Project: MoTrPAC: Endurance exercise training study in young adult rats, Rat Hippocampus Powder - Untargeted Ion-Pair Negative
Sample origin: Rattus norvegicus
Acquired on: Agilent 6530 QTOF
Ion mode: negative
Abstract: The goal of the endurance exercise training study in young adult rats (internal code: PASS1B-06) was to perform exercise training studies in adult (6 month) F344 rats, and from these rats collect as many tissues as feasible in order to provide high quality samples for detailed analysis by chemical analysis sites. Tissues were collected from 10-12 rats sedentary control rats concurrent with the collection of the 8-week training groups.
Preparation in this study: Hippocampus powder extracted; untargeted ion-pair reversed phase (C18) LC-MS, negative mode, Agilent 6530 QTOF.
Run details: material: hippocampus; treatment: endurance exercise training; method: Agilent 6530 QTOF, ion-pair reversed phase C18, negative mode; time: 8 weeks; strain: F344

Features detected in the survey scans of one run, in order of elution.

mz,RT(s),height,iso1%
68.078,626,3.1e3,-
1174.127,626,2.8e3,38
95.349,626,1.8e3,-
976.218,626,1.7e3,-
95.254,626,1.7e3,-
95.158,626,1.7e3,-
1196.110,626,1.6e3,-
68.496,626,1.5e3,-
67.995,626,1.3e3,-
226.035,626,1.3e3,-
97.353,626,1.3e3,-
182.046,626,1.2e3,-
401.061,626,1.1e3,-
809.035,626,1.0e3,-
663.091,626,1.0e3,-
95.539,626,9.8e2,-
403.009,627,3.0e3,-
70.077,627,1.8e3,-
69.909,627,1.6e3,-
862.370,627,1.3e3,-
97.257,627,1.2e3,-
97.547,627,1.0e3,-
1013.177,628,2.8e3,44
790.167,628,2.2e3,30
70.161,628,1.3e3,-
1035.162,629,2.2e3,35
1158.171,630,2.6e3,-
743.025,630,1.4e3,-
1180.160,630,1.1e3,-
693.190,631,3.3e3,-
709.089,631,2.6e3,38
854.086,631,1.9e3,31
833.102,631,1.5e3,-
671.209,631,1.3e3,-
696.283,631,1.2e3,-
985.061,631,1.1e3,-
1194.144,632,1.1e3,-
830.190,633,3.3e3,46
874.152,633,2.2e3,-
1035.038,633,1.9e3,-
1029.021,633,1.5e3,-
1007.043,633,1.5e3,57
731.070,633,1.3e3,-
1033.988,633,1.3e3,-
721.298,633,1.1e3,-
1120.031,633,1.1e3,-
795.261,634,3.5e3,46
569.027,634,3.3e3,-
937.150,634,2.4e3,44
798.237,634,2.2e3,39
506.026,634,2.2e3,-
695.284,634,2.2e3,-
1081.382,634,1.7e3,89
512.116,634,1.6e3,-
959.132,634,1.6e3,-
591.144,634,1.4e3,-
509.140,635,4.2e3,-
654.004,635,2.6e3,23
515.091,635,1.6e3,-
738.981,635,1.4e3,-
675.985,635,1.2e3,-
1056.986,635,1.0e3,-
685.046,635,1.0e3,-
410.145,636,1.3e3,-
549.956,636,1.2e3,-
600.069,636,1.1e3,-
1108.041,637,1.3e3,-
316.922,637,1.0e3,-
622.992,638,4.0e3,19
707.970,638,2.3e3,26
792.947,638,2.0e3,-
686.039,638,1.9e3,-
645.012,639,1.4e3,-
877.925,639,1.2e3,-
793.101,640,2.1e3,45
771.116,640,1.6e3,-
790.124,640,1.4e3,41
878.077,640,1.3e3,-
847.138,641,1.3e3,-
543.965,641,1.2e3,-
828.114,642,2.3e3,44
665.155,642,2.2e3,41
533.175,642,1.6e3,-
869.130,642,1.4e3,-
910.117,642,1.1e3,-
913.091,642,1.0e3,47
891.111,643,2.3e3,46
976.087,643,1.2e3,-
1057.155,643,1.1e3,67
869.123,644,2.2e3,-
463.114,644,1.5e3,31
1013.192,645,3.7e3,44
1035.174,645,1.9e3,53
771.070,645,1.5e3,-
482.962,647,1.6e3,-
1096.578,647,1.4e3,45
638.031,648,3.7e3,23
621.038,648,2.7e3,24
729.059,648,1.9e3,-
847.993,648,1.4e3,-
1127.204,648,1.3e3,-
751.041,648,1.0e3,77
1006.165,649,4.2e3,43
707.077,649,3.4e3,33
1028.146,649,3.2e3,50
1050.127,649,2.1e3,-
342.044,649,1.7e3,-
1170.109,649,1.5e3,-
1072.108,649,1.2e3,-
826.011,649,1.1e3,-
775.176,649,1.1e3,-
302.052,650,4.4e3,17
1192.089,650,4.2e3,46
882.979,650,1.3e3,-
641.132,650,1.2e3,-
240.052,650,1.2e3,-
893.003,651,3.6e3,26
1087.135,651,3.4e3,29
755.075,651,3.1e3,39
827.058,651,2.1e3,-
865.030,651,1.8e3,-
879.967,651,1.7e3,-
419.988,651,1.6e3,-
432.126,651,1.4e3,-
1109.118,651,1.4e3,-
776.110,652,3.1e3,26
914.984,652,1.3e3,-
955.975,652,1.2e3,-
777.056,652,1.2e3,-
728.152,653,3.7e3,29
886.991,653,1.1e3,-
1028.979,653,1.0e3,-
603.957,654,2.7e3,-
1050.938,654,2.6e3,29
1072.919,654,2.0e3,-
561.907,654,1.9e3,-
1068.903,654,1.8e3,-
788.044,654,1.2e3,-
621.921,654,1.1e3,-
549.952,655,2.8e3,16
1065.896,655,2.0e3,53
558.901,655,1.9e3,31
625.941,655,1.3e3,-
1078.928,656,4.0e3,-
739.203,656,1.5e3,-
587.979,656,1.5e3,-
1122.893,656,1.5e3,30
606.929,656,1.1e3,-
1090.886,656,1.1e3,-
612.947,657,3.6e3,30
1100.912,657,1.5e3,50
719.907,657,1.5e3,-
674.028,658,2.0e3,-
634.929,658,1.9e3,-
804.884,658,1.4e3,-
768.183,658,1.0e3,-
663.048,663,1.5e3,-
662.216,664,1.0e3,37
571.853,668,1.1e3,-
141.016,670,1.2e3,-
178.977,672,3.7e3,-
194.988,672,2.4e3,-
130.993,672,1.3e3,-
132.924,673,2.8e3,-
241.012,673,1.7e3,-
377.190,673,1.6e3,-
131.944,673,1.1e3,-
100.934,674,2.0e3,-
945.130,674,1.2e3,-
1146.069,675,3.2e3,36
1168.049,675,1.1e3,46
226.995,676,2.3e3,-
1082.166,676,2.1e3,42
1127.097,676,1.9e3,47
1109.127,676,1.4e3,-
1082.670,676,1.4e3,65
1071.674,676,1.0e3,-
838.129,677,1.6e3,-
112.986,678,2.0e3,-
327.196,679,2.7e3,-
999.318,680,2.1e3,61
1015.002,680,1.4e3,-
977.047,680,1.2e3,-
535.085,680,1.1e3,-
967.168,680,9.9e2,-
982.022,681,2.6e3,-
892.069,681,1.8e3,-
886.061,681,1.5e3,53
889.032,681,1.4e3,41
1183.135,681,1.1e3,-
115.921,682,1.7e3,-
930.025,682,1.6e3,-
1084.294,682,1.6e3,-
908.046,682,1.4e3,-
1106.277,682,1.1e3,47
852.142,682,1.0e3,-
116.928,683,1.2e3,-
852.085,688,3.6e3,36
937.059,688,3.2e3,38
1022.037,688,2.8e3,34
